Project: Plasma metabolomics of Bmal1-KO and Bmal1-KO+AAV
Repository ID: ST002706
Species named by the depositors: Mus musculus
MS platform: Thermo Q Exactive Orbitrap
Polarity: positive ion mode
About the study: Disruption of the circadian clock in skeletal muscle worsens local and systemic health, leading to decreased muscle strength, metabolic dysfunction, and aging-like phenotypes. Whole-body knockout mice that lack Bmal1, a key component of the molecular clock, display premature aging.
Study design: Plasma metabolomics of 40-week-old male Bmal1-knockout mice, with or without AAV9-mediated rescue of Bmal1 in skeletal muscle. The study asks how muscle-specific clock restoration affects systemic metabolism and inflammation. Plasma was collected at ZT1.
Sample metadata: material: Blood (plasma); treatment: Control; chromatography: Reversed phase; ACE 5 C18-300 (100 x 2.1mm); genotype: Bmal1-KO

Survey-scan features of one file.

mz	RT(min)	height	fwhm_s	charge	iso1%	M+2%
263.087	1.02	2.0e5	2	-	-	-
357.007	1.02	2.7e5	3	-	-	-
159.138	1.02	2.0e5	11	-	-	-
215.015	1.02	1.8e5	2	-	-	-
116.107	1.03	2.9e5	2	-	-	-
359.005	1.03	2.0e5	3	-	-	-
158.037	1.03	1.4e5	1	-	-	-
176.055	1.03	3.4e5	9	-	-	-
418.153	1.03	1.9e5	2	-	-	-
70.065	1.03	1.5e5	1	-	-	-
248.096	1.04	3.8e5	5	-	-	-
141.091	1.04	2.0e5	11	-	-	-
132.056	1.04	1.7e5	2	-	-	-
83.061	1.04	4.4e5	20	-	-	-
196.063	1.04	1.5e5	2	-	-	-
183.101	1.04	1.4e5	8	-	-	-
166.026	1.04	3.0e5	11	-	-	-
169.122	1.04	2.3e5	9	-	-	-
86.060	1.04	1.9e5	8	-	-	-
168.032	1.04	1.8e5	2	-	-	-
84.045	1.04	1.2e5	2	-	-	-
93.055	1.04	1.2e5	5	-	-	-
123.117	1.05	2.2e5	8	-	-	-
112.076	1.05	1.8e5	2	-	-	-
70.065	1.05	1.7e5	1	-	-	-
165.090	1.05	1.6e5	2	-	-	-
215.164	1.05	1.4e5	8	-	-	-
135.101	1.05	1.4e5	2	-	-	-
607.159	1.05	1.2e5	2	-	-	-
91.054	1.05	3.6e5	7	-	-	-
147.112	1.05	1.7e5	2	-	-	-
174.012	1.05	1.5e5	2	-	-	-
134.044	1.06	6.8e5	11	-	-	-
292.956	1.06	6.1e5	1	-	-	-
211.068	1.06	1.3e5	9	-	-	-
256.056	1.06	1.3e5	1	-	-	-
242.114	1.06	1.1e5	1	-	-	-
143.081	1.07	9.0e5	4	1	5	-
79.018	1.07	4.5e5	8	-	-	-
118.050	1.07	3.4e5	11	-	-	-
207.174	1.07	1.4e5	8	-	-	-
161.128	1.07	1.4e5	4	-	-	-
90.526	1.07	3.8e5	3	-	-	-
134.081	1.07	1.6e5	3	-	-	-
158.037	1.07	1.4e5	5	-	-	-
137.071	1.07	1.1e5	3	-	-	-
132.102	1.08	7.6e5	3	1	6	-
85.029	1.08	6.5e5	7	-	-	-
215.150	1.08	4.4e5	2	-	-	-
350.015	1.08	3.4e5	5	-	-	-
146.027	1.08	1.8e5	2	-	-	-
171.063	1.08	1.4e5	2	-	-	-
171.160	1.08	1.3e5	2	-	-	-
192.032	1.08	6.3e5	3	-	-	-
205.081	1.08	6.0e5	11	-	-	-
221.153	1.08	3.6e5	103	-	-	-
129.066	1.08	3.6e5	4	-	-	-
70.065	1.08	1.2e5	2	-	-	-
188.074	1.08	1.9e5	4	-	-	-
79.018	1.09	4.8e5	1	-	-	-
132.987	1.09	1.1e5	3	-	-	-
113.071	1.09	1.3e5	2	-	-	-
123.080	1.10	1.1e5	8	-	-	-
187.107	1.10	7.5e5	3	1	10	-
90.526	1.10	4.3e5	3	-	-	-
249.155	1.10	3.2e5	8	-	-	-
99.531	1.10	2.8e5	3	-	-	-
157.133	1.10	2.2e5	2	-	-	-
105.003	1.10	1.1e5	1	-	-	-
175.071	1.10	2.8e5	3	-	-	-
278.123	1.10	2.6e5	3	-	-	-
197.053	1.10	1.6e5	2	-	-	-
87.044	1.11	4.6e5	2	-	-	-
233.956	1.11	1.5e5	3	-	-	-
167.106	1.11	1.3e5	6	-	-	-
158.044	1.11	1.7e5	3	-	-	-
229.129	1.11	1.4e5	2	-	-	-
217.068	1.12	8.0e5	3	1	10	-
109.032	1.12	2.1e5	3	-	-	-
275.171	1.12	6.6e5	3	1	15	-
261.180	1.12	5.4e5	2	1	12	-
225.123	1.12	4.3e5	2	1	12	-
247.202	1.12	1.4e5	2	-	-	-
88.023	1.12	3.8e5	4	-	-	-
305.206	1.12	2.2e5	2	1	26	-
166.083	1.12	2.1e5	3	-	-	-
128.070	1.13	3.1e5	3	-	-	-
153.054	1.13	1.3e5	6	1	16	-
180.086	1.13	1.3e5	6	-	-	-
189.123	1.13	7.7e5	2	1	9	-
178.992	1.13	1.9e5	3	-	-	-
276.119	1.13	1.1e5	3	-	-	-
128.034	1.14	2.9e5	3	-	-	-
229.974	1.14	1.2e5	2	-	-	-
146.044	1.14	5.4e5	3	-	-	-
249.144	1.14	4.9e5	2	-	-	-
418.155	1.14	4.7e5	4	-	-	-
180.068	1.14	3.5e5	3	-	-	-
99.531	1.14	3.4e5	3	-	-	-
139.531	1.14	2.2e5	8	-	-	-
161.969	1.14	1.8e5	7	-	-	-
200.097	1.14	1.6e5	2	-	-	-
89.024	1.14	5.2e5	3	-	-	-
244.128	1.14	2.9e5	2	-	-	-
163.059	1.14	2.0e5	5	-	-	-
83.086	1.14	1.4e5	9	-	-	-
135.117	1.14	1.2e5	7	-	-	-
229.118	1.15	3.9e5	3	-	-	-
88.023	1.15	3.7e5	2	-	-	-
200.972	1.15	1.4e5	5	-	-	-
83.022	1.15	3.5e5	2	-	-	-
117.055	1.15	2.8e5	8	-	-	-
143.958	1.15	2.0e5	7	-	-	-
125.060	1.15	1.9e5	8	-	-	-
163.110	1.15	1.6e5	4	-	-	-
149.940	1.15	1.3e5	4	-	-	-
308.090	1.15	1.3e5	3	-	-	-
100.076	1.15	1.2e5	3	-	-	-
148.060	1.15	7.5e5	2	-	-	-
171.062	1.15	6.2e5	2	1	8	-
113.060	1.15	5.5e5	3	-	-	-
146.081	1.15	5.2e5	3	-	-	-
170.042	1.15	3.6e5	2	-	-	-
149.080	1.15	3.3e5	2	-	-	-
119.034	1.15	3.2e5	4	-	-	-
172.956	1.15	1.8e5	7	-	-	-
135.080	1.15	1.6e5	8	-	-	-
183.080	1.15	1.2e5	6	-	-	-
141.065	1.16	1.0e6	2	1	7	-
79.018	1.16	6.0e5	3	-	-	-
106.050	1.16	3.1e5	2	-	-	-
190.107	1.16	1.9e5	3	-	-	-
136.075	1.16	1.5e5	2	-	-	-
148.039	1.16	1.2e5	5	-	-	-
266.159	1.16	1.6e5	1	-	-	-
183.068	1.16	1.4e5	2	-	-	-
87.044	1.17	6.2e5	24	-	-	-
242.113	1.17	3.6e5	2	-	-	-
85.065	1.17	1.9e5	8	-	-	-
337.012	1.17	1.2e5	4	-	-	-
202.038	1.17	1.5e5	4	-	-	-
212.104	1.17	1.9e5	2	-	-	-
403.174	1.18	4.0e5	2	-	-	-
116.108	1.18	2.4e5	2	-	-	-
291.165	1.18	1.8e5	1	-	-	-
121.101	1.18	1.5e5	6	-	-	-
199.069	1.18	1.1e5	8	-	-	-
361.164	1.18	1.1e6	3	-	-	-
162.049	1.18	7.4e5	3	-	-	-
298.130	1.18	2.0e5	1	-	-	-
176.127	1.18	1.9e5	2	-	-	-
235.164	1.19	6.2e5	2	-	-	-
457.166	1.19	4.2e5	2	-	-	-
181.052	1.19	3.1e5	2	-	-	-
253.080	1.19	2.9e5	3	-	-	-
270.048	1.19	2.8e5	2	-	-	-
233.094	1.19	2.7e5	1	-	-	-
103.076	1.19	2.0e5	1	-	-	-
347.173	1.19	2.0e5	2	-	-	-
298.148	1.19	1.8e5	2	-	-	-
544.167	1.19	5.1e5	2	1	19	-
229.087	1.19	4.1e5	3	-	-	-
73.078	1.19	4.1e5	3	-	-	-
127.075	1.19	2.2e5	77	-	-	-
127.032	1.19	3.6e5	2	-	-	-
131.117	1.19	2.1e5	3	-	-	-
463.086	1.20	3.8e5	3	-	-	-
274.085	1.20	2.9e5	2	-	-	-
129.054	1.20	2.4e5	1	-	-	-
246.089	1.20	6.1e5	3	-	-	-
125.986	1.20	5.8e5	14	-	-	-
481.165	1.20	5.3e5	2	-	-	-
198.123	1.20	2.2e5	2	-	-	-
497.138	1.20	2.0e5	2	-	-	-
475.177	1.20	1.9e5	1	-	-	-
187.107	1.20	3.2e5	2	-	-	-
156.042	1.21	2.9e5	4	-	-	-
90.526	1.21	7.2e5	2	-	-	-
70.013	1.21	2.1e5	3	-	-	-
131.929	1.21	2.0e5	12	-	-	-
88.040	1.21	1.6e5	1	-	-	-
102.971	1.21	1.4e5	9	-	-	-
99.081	1.22	4.5e5	319	-	-	-
187.144	1.22	1.8e5	3	-	-	-
100.076	1.22	1.4e5	4	-	-	-
263.123	1.22	3.8e5	3	-	-	-
110.009	1.22	3.3e5	15	-	-	-
187.058	1.22	1.2e5	5	-	-	-
143.031	1.22	4.9e5	3	-	-	-
130.008	1.22	2.8e5	12	-	-	-
84.960	1.22	2.4e5	4	-	-	-
75.045	1.22	2.2e5	3	-	-	-
106.992	1.22	1.5e5	5	-	-	-
133.049	1.23	6.9e5	2	1	6	-
89.060	1.23	2.9e5	85	-	-	-
88.023	1.23	3.5e5	2	-	-	-
307.113	1.23	2.5e5	6	-	-	-
95.086	1.23	1.5e5	69	-	-	-
133.080	1.23	1.5e5	5	-	-	-
131.106	1.23	1.2e5	66	-	-	-
204.055	1.23	1.2e5	9	-	-	-
79.018	1.24	7.7e5	5	-	-	-
90.526	1.24	7.4e5	2	-	-	-
143.958	1.24	2.4e5	4	-	-	-
148.977	1.24	1.5e5	3	-	-	-
160.096	1.24	5.2e5	2	-	-	-
184.985	1.24	2.9e5	4	-	-	-
129.102	1.24	2.0e5	2	-	-	-
130.966	1.24	2.0e5	5	-	-	-
186.980	1.24	1.2e5	3	-	-	-
125.002	1.24	1.1e5	3	-	-	-
105.003	1.24	1.1e5	3	-	-	-
73.029	1.25	2.0e5	3	-	-	-
175.031	1.25	1.8e5	3	-	-	-
128.019	1.25	7.0e5	5	-	-	-
99.531	1.25	3.7e5	3	-	-	-
120.023	1.25	2.9e5	5	-	-	-
158.002	1.25	2.8e5	4	-	-	-
161.969	1.25	2.1e5	3	-	-	-
143.996	1.25	1.9e5	3	-	-	-
88.023	1.25	4.9e5	2	-	-	-
158.961	1.25	4.5e5	4	-	-	-
157.083	1.25	1.7e5	3	-	-	-
101.003	1.25	1.3e5	2	-	-	-
79.022	1.26	2.0e5	2	-	-	-
104.071	1.26	3.0e5	3	-	-	-
293.180	1.27	3.1e5	2	1	11	-
132.102	1.27	2.7e5	3	-	-	-
126.052	1.27	2.4e5	2	-	-	-
239.161	1.27	1.4e5	3	-	-	-
174.991	1.27	7.8e5	15	-	-	-
260.123	1.27	1.1e5	3	-	-	-
135.003	1.27	1.0e6	12	-	-	-
173.042	1.27	3.7e5	2	-	-	-
173.092	1.28	8.7e5	2	1	9	-
159.013	1.28	3.9e5	12	1	13	-
337.013	1.28	2.3e5	10	-	-	-
151.060	1.28	1.3e5	2	-	-	-
145.049	1.28	3.5e5	12	-	-	-
198.097	1.28	2.8e5	8	-	-	-
163.060	1.28	2.4e5	3	-	-	-
126.022	1.28	1.7e5	9	-	-	-
147.039	1.28	1.6e5	5	-	-	-
162.013	1.28	1.5e5	3	-	-	-
185.041	1.28	1.4e5	2	-	-	-
100.040	1.28	3.0e5	3	-	-	-
128.525	1.28	2.0e5	6	-	-	-
88.040	1.28	1.4e5	13	-	-	-
159.112	1.28	1.3e5	2	-	-	-
208.974	1.28	1.2e5	5	-	-	-
120.065	1.28	1.2e5	10	-	-	-
371.019	1.28	1.1e5	7	-	-	-
74.024	1.29	9.7e5	2	-	-	-
234.990	1.29	5.3e5	3	-	-	-
170.078	1.29	4.6e5	3	-	-	-
249.044	1.29	3.6e5	6	-	-	-
219.133	1.29	3.6e5	3	-	-	-
187.107	1.29	3.4e5	3	-	-	-
119.519	1.29	3.2e5	6	-	-	-
236.989	1.29	1.8e5	5	-	-	-
199.021	1.29	1.6e5	5	-	-	-
133.007	1.29	1.5e5	9	-	-	-
188.983	1.29	1.3e5	4	-	-	-
173.012	1.29	1.1e5	6	-	-	-
153.058	1.29	1.1e5	2	-	-	-
132.025	1.29	8.7e5	5	-	-	-
219.017	1.29	7.7e5	6	1	8	-
110.012	1.29	5.1e5	6	-	-	-
175.045	1.29	3.1e5	5	1	14	-
265.022	1.29	2.8e5	7	-	-	-
141.030	1.29	2.8e5	6	-	-	-
295.059	1.29	2.4e5	5	-	-	-
276.191	1.29	1.8e5	2	-	-	-
180.086	1.29	1.3e5	6	-	-	-
223.038	1.29	1.2e5	6	-	-	-
221.050	1.29	4.6e5	6	-	-	-
225.034	1.29	1.5e5	6	-	-	-
251.991	1.29	1.2e5	5	-	-	-
203.040	1.30	2.7e5	6	1	21	-
206.031	1.30	2.1e5	6	-	-	-
237.027	1.30	4.9e5	6	-	-	-
157.990	1.30	2.0e5	5	-	-	-
324.013	1.30	1.1e5	5	-	-	-
185.984	1.30	6.2e5	6	-	-	-
113.964	1.30	4.9e5	14	-	-	-
144.957	1.30	2.5e5	53	-	-	-
139.531	1.30	2.3e5	6	-	-	-
231.988	1.30	1.9e5	6	-	-	-
98.512	1.30	1.8e5	4	-	-	-
99.512	1.30	1.4e5	4	-	-	-
227.010	1.30	1.2e5	5	-	-	-
187.985	1.31	3.0e5	6	-	-	-
98.984	1.31	1.6e5	14	-	-	-
115.964	1.31	1.4e5	5	-	-	-
205.986	1.31	3.6e5	5	-	-	-
83.022	1.31	3.2e5	17	-	-	-
229.011	1.31	1.1e5	6	-	-	-
315.018	1.32	2.2e5	5	1	17	-
226.987	1.32	1.5e5	6	-	-	-
128.986	1.32	3.2e5	9	-	-	-
129.127	1.32	2.5e5	68	-	-	-
201.006	1.32	5.3e5	6	-	-	-
111.029	1.32	4.2e5	6	-	-	-
92.013	1.32	1.6e5	6	-	-	-
129.055	1.32	1.4e5	7	-	-	-
146.996	1.33	3.6e5	8	-	-	-
165.007	1.33	2.5e5	9	-	-	-
275.007	1.33	2.2e5	7	-	-	-
110.975	1.33	2.0e5	9	-	-	-
153.013	1.33	1.4e5	8	-	-	-
90.055	1.33	1.0e6	3	-	-	-
130.525	1.33	5.1e5	6	-	-	-
152.068	1.33	5.0e5	4	-	-	-
226.037	1.33	1.7e5	3	-	-	-
171.016	1.33	1.6e5	3	-	-	-
84.081	1.34	1.1e6	163	1	7	-
177.024	1.34	5.3e5	13	-	-	-
171.076	1.34	3.7e5	3	-	-	-
305.146	1.34	1.2e5	3	-	-	-
193.001	1.35	3.2e5	14	-	-	-
318.094	1.35	2.2e5	3	1	19	-
143.081	1.35	2.2e5	2	-	-	-
156.076	1.35	1.8e5	10	-	-	-
152.002	1.35	1.5e5	13	-	-	-
125.027	1.35	1.3e5	2	-	-	-
134.117	1.35	9.8e5	3	1	5	-
302.120	1.35	7.4e5	3	1	14	-
188.022	1.35	1.8e5	13	-	-	-
169.010	1.35	1.6e5	9	-	-	-
103.521	1.36	7.0e5	15	-	-	-
170.012	1.37	2.2e5	13	-	-	-
115.029	1.37	3.7e5	13	-	-	-
212.102	1.37	2.7e5	2	-	-	-
101.023	1.37	1.9e5	9	-	-	-
140.082	1.37	1.9e5	3	-	-	-
95.016	1.38	7.6e5	3	-	-	-
116.998	1.38	1.8e5	2	-	-	-
132.102	1.39	8.4e5	3	1	6	-
188.128	1.39	3.0e5	4	-	-	-
179.013	1.39	2.4e5	14	-	-	-
121.065	1.39	3.4e5	40	-	-	-
129.054	1.39	1.1e5	2	-	-	-
211.104	1.40	2.2e5	3	-	-	-
227.079	1.40	1.2e5	3	-	-	-
151.018	1.40	1.9e5	13	-	-	-
126.091	1.40	1.4e5	3	-	-	-
244.110	1.42	2.7e5	3	-	-	-
177.039	1.42	1.8e5	4	-	-	-
129.053	1.42	1.2e5	6	-	-	-
172.060	1.42	3.1e5	3	-	-	-
211.068	1.43	9.3e5	3	1	8	-
130.050	1.43	3.8e5	4	-	-	-
227.042	1.43	1.5e5	3	-	-	-
174.112	1.43	1.2e5	4	-	-	-
190.090	1.43	1.5e5	4	-	-	-
122.071	1.44	9.5e5	4	1	6	-
187.144	1.44	4.4e5	3	1	10	-
144.047	1.44	2.7e5	4	-	-	-
219.133	1.45	2.8e5	3	1	9	-
133.561	1.45	2.6e5	3	-	-	-
127.050	1.45	2.8e5	3	-	-	-
188.102	1.46	1.3e5	4	-	-	-
88.024	1.48	6.0e5	8	-	-	-
82.538	1.48	1.1e5	9	-	-	-
231.097	1.48	4.5e5	3	1	9	-
173.055	1.49	2.9e5	3	-	-	-
70.013	1.49	1.5e5	2	-	-	-
107.086	1.49	1.1e5	83	-	-	-
195.037	1.50	3.2e5	2	-	-	-
111.081	1.50	1.8e5	84	-	-	-
171.137	1.50	1.5e5	67	-	-	-
322.105	1.50	1.5e5	2	-	-	-
163.075	1.50	1.1e5	66	-	-	-
70.013	1.50	1.8e5	1	-	-	-
105.052	1.51	1.9e5	2	-	-	-
87.027	1.51	1.7e5	3	-	-	-
194.022	1.51	3.8e5	3	-	-	-
74.024	1.51	3.8e5	2	-	-	-
391.283	1.51	2.9e5	85	-	-	-
302.120	1.51	2.8e5	3	-	-	-
134.031	1.51	2.7e5	2	-	-	-
188.013	1.51	2.0e5	3	-	-	-
139.039	1.51	1.8e5	68	-	-	-
154.059	1.51	1.8e5	4	-	-	-
90.037	1.51	1.5e5	3	-	-	-
74.061	1.51	1.5e5	3	-	-	-
159.065	1.51	1.4e5	82	-	-	-
247.092	1.52	7.4e5	3	-	-	-
285.047	1.52	5.4e5	3	1	13	-
166.053	1.52	2.6e5	3	-	-	-
220.182	1.52	1.9e5	68	-	-	-
135.080	1.52	1.6e5	68	-	-	-
135.101	1.52	1.5e5	66	-	-	-
188.035	1.52	1.4e5	2	-	-	-
165.091	1.52	1.2e5	65	-	-	-
87.081	1.52	1.2e5	66	-	-	-
135.044	1.52	6.2e5	3	1	17	-
279.158	1.52	1.4e5	68	-	-	-
173.153	1.52	1.1e5	66	-	-	-
152.069	1.52	1.1e6	3	1	10	-
